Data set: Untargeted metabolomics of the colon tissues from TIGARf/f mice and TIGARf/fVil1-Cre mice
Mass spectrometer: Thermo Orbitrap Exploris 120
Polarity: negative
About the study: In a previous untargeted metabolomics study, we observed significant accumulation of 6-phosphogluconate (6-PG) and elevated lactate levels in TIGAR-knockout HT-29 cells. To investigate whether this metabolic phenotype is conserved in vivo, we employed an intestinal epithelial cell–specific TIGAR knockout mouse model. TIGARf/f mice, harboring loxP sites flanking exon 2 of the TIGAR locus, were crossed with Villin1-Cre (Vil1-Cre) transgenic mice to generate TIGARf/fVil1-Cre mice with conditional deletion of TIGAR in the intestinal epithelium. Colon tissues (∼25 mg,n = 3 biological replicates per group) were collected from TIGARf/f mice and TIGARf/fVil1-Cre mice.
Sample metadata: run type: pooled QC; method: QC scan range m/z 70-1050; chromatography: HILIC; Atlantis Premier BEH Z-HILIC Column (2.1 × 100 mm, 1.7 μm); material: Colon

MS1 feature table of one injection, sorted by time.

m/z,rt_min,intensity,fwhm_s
595.201,4.63,5.3e4,2
456.964,4.63,5.1e4,5
784.149,4.63,4.9e4,4
819.227,4.63,4.9e4,2
428.109,4.63,4.6e4,2
659.082,4.63,4.6e4,2
267.025,4.63,3.9e4,3
192.988,4.63,3.9e4,3
750.978,4.63,3.9e4,4
269.212,4.63,3.8e4,25
822.202,4.63,3.7e4,2
726.131,4.63,3.6e4,3
404.104,4.63,3.6e4,2
741.084,4.63,3.5e4,2
586.972,4.63,3.1e4,4
256.095,4.63,3.1e4,2
279.025,4.63,2.9e4,3
766.951,4.63,2.7e4,4
713.181,4.63,2.7e4,2
95.025,4.63,2.7e4,66
643.089,4.63,2.6e4,21
146.987,4.63,2.3e4,4
645.014,4.64,1.0e5,4
131.046,4.64,8.5e4,7
216.024,4.64,7.0e4,3
165.041,4.64,5.9e4,4
102.056,4.64,4.9e4,5
191.020,4.64,4.5e4,4
668.089,4.64,4.2e4,3
532.094,4.64,3.5e4,2
538.081,4.64,2.8e4,4
459.937,4.64,2.7e4,4
297.244,4.64,2.7e4,35
499.956,4.64,2.5e4,4
904.204,4.64,2.5e4,2
743.173,4.64,2.4e4,2
914.098,4.64,2.4e4,3
486.956,4.64,2.3e4,4
223.037,4.65,3.7e4,25
538.966,4.65,3.6e4,4
832.981,4.65,3.2e4,4
210.150,4.65,2.9e4,14
163.025,4.66,2.4e4,6
213.049,4.66,3.1e4,4
146.958,4.66,2.6e4,3
221.155,4.66,2.4e4,22
173.118,4.66,2.2e4,12
176.981,4.67,2.3e4,17
304.979,4.67,2.2e4,4
196.903,4.68,2.5e4,4
189.013,4.69,1.4e5,6
186.038,4.69,8.0e4,6
192.911,4.69,3.3e4,3
96.970,4.70,4.5e4,5
678.055,4.70,2.6e4,3
449.032,4.70,2.7e4,19
146.958,4.71,3.6e4,3
596.051,4.71,2.5e4,7
74.025,4.72,1.8e5,49
606.941,4.72,2.6e4,6
830.958,4.72,2.6e4,6
308.099,4.73,1.5e5,4
404.104,4.73,5.9e4,3
171.986,4.73,4.0e4,2
110.036,4.73,2.5e4,51
128.036,4.73,1.6e5,5
738.999,4.73,1.3e5,25
345.015,4.73,1.1e5,39
159.030,4.73,7.5e4,2
650.978,4.73,6.0e4,23
222.062,4.73,4.2e4,2
366.033,4.73,3.2e4,32
130.051,4.73,2.5e4,10
242.052,4.73,2.5e4,2
200.973,4.73,2.5e4,16
278.981,4.74,1.3e5,3
821.002,4.74,7.7e4,17
85.029,4.74,7.5e4,4
117.019,4.74,6.9e4,2
101.024,4.74,6.6e4,4
741.974,4.74,5.5e4,21
715.038,4.74,5.4e4,23
177.040,4.74,4.8e4,3
125.024,4.74,4.7e4,4
147.030,4.74,4.4e4,12
78.919,4.74,4.3e4,6
113.036,4.74,3.8e4,10
629.991,4.74,3.3e4,20
823.976,4.74,3.2e4,13
221.012,4.74,2.4e4,2
447.034,4.75,1.4e5,39
99.009,4.75,7.2e4,4
283.953,4.75,4.8e4,34
614.986,4.75,4.6e4,15
290.088,4.75,4.3e4,3
568.976,4.75,3.8e4,7
637.976,4.75,3.2e4,37
146.958,4.75,3.0e4,3
610.958,4.75,2.7e4,23
367.953,4.75,2.6e4,7
285.950,4.75,2.5e4,12
675.946,4.76,5.7e4,20
611.041,4.76,3.9e4,33
735.954,4.76,2.7e4,21
301.981,4.76,2.7e4,22
528.986,4.76,2.5e4,21
114.056,4.77,7.0e4,124
422.990,4.77,3.1e4,42
146.987,4.77,2.4e4,11
672.971,4.77,1.0e5,24
632.951,4.77,7.5e4,34
881.011,4.77,3.3e4,20
93.021,4.78,2.2e5,10
608.991,4.78,5.9e4,23
796.958,4.78,3.9e4,23
347.989,4.78,3.7e4,21
790.941,4.78,2.4e4,9
651.983,4.79,4.6e4,20
624.965,4.79,2.7e4,23
748.956,4.79,2.4e4,20
219.007,4.79,2.4e4,6
584.948,4.79,2.3e4,9
708.936,4.81,3.4e4,8
630.959,4.81,3.0e4,22
226.801,4.81,2.9e4,17
311.169,4.81,2.9e4,10
146.958,4.81,2.9e4,2
634.949,4.81,2.9e4,37
918.979,4.81,2.7e4,20
114.920,4.81,2.3e4,40
162.940,4.82,6.3e4,23
593.942,4.82,4.8e4,27
733.904,4.82,2.6e4,20
468.945,4.82,2.6e4,25
552.035,4.83,4.3e4,25
356.979,4.83,4.0e4,39
524.995,4.83,3.3e4,11
146.973,4.83,3.1e4,6
719.979,4.83,2.5e4,36
733.984,4.83,2.5e4,29
656.996,4.84,2.1e5,38
649.009,4.84,5.9e4,38
529.962,4.84,3.4e4,24
606.942,4.84,2.6e4,12
556.981,4.85,4.6e4,21
417.571,4.85,4.6e4,4
310.972,4.85,3.8e4,34
774.964,4.85,2.7e4,5
650.924,4.85,2.4e4,17
770.948,4.85,2.4e4,17
116.972,4.85,2.1e5,4
636.009,4.85,9.1e4,38
427.018,4.85,8.2e4,24
577.968,4.85,7.6e4,38
132.868,4.85,5.4e4,20
224.803,4.85,4.8e4,4
744.948,4.85,2.8e4,33
653.952,4.85,2.7e4,36
509.021,4.86,9.3e4,39
627.018,4.86,4.9e4,22
696.989,4.86,4.3e4,25
473.007,4.86,2.8e4,8
678.919,4.86,2.7e4,32
651.901,4.86,2.5e4,22
814.983,4.87,4.5e4,22
508.964,4.87,4.1e4,22
617.960,4.87,2.5e4,13
447.959,4.88,4.0e4,24
812.932,4.88,2.6e4,31
794.965,4.88,2.4e4,28
554.006,4.89,1.2e5,38
567.006,4.89,6.2e4,38
635.002,4.89,6.0e4,24
569.980,4.89,4.4e4,36
566.923,4.89,3.2e4,20
389.030,4.89,2.3e4,8
495.965,4.89,5.2e4,20
591.025,4.89,4.4e4,24
635.926,4.89,3.8e4,20
717.005,4.90,5.8e4,38
757.948,4.90,5.3e4,15
91.030,4.90,3.2e4,20
320.971,4.90,3.0e4,33
511.996,4.91,4.1e4,37
448.036,4.91,3.9e4,37
368.006,4.91,3.1e4,25
141.010,4.91,2.8e4,14
614.014,4.91,2.6e4,17
714.955,4.92,6.2e4,19
386.942,4.92,4.2e4,20
717.929,4.92,3.3e4,23
282.252,4.92,3.3e4,11
484.978,4.92,2.6e4,18
116.972,4.92,2.2e5,4
688.945,4.92,2.5e4,9
790.939,4.92,2.4e4,8
593.999,4.92,2.4e4,16
648.926,4.93,5.2e4,20
730.929,4.93,3.9e4,28
119.947,4.94,2.2e5,2
